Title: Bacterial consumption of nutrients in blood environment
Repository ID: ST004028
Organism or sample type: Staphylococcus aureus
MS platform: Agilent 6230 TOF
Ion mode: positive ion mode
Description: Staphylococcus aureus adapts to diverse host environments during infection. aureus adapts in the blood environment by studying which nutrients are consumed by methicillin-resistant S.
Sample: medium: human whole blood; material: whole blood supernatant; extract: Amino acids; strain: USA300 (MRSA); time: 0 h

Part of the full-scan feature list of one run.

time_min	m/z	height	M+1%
0.98	541.443	6.1e4	40
0.98	473.333	6.0e4	-
0.98	517.388	6.0e4	-
0.98	261.150	5.8e4	-
0.98	487.361	5.0e4	39
0.98	451.374	4.9e4	37
1.00	331.195	2.6e6	23
1.00	363.176	1.1e6	22
1.00	269.230	6.5e5	22
1.00	421.219	3.6e5	-
1.00	492.329	3.0e5	-
1.00	251.050	2.4e5	14
1.00	422.219	1.7e5	-
1.00	725.339	1.5e5	42
1.00	423.231	1.3e5	24
1.00	309.093	1.3e5	16
1.00	167.036	1.1e5	-
1.00	460.346	8.3e4	-
1.00	561.415	7.5e4	41
1.00	429.372	6.3e4	39
1.00	405.264	5.3e4	-
1.02	280.167	2.1e5	-
1.02	563.433	1.3e5	37
1.02	447.350	5.8e4	35
1.02	249.116	5.5e4	-
1.02	303.237	5.0e4	-
1.03	465.365	7.2e4	-
1.03	559.462	6.5e4	41
1.03	633.462	5.3e4	43
1.05	713.595	6.1e4	51
1.05	635.472	5.1e4	44
1.07	585.274	9.0e5	37
1.07	163.087	1.8e5	-
1.07	429.253	1.5e5	35
1.07	472.317	9.6e4	-
1.07	738.426	5.2e4	54
1.07	312.165	5.0e4	-
1.08	279.164	1.1e6	-
1.08	743.454	5.2e4	53
1.10	376.264	5.3e6	24
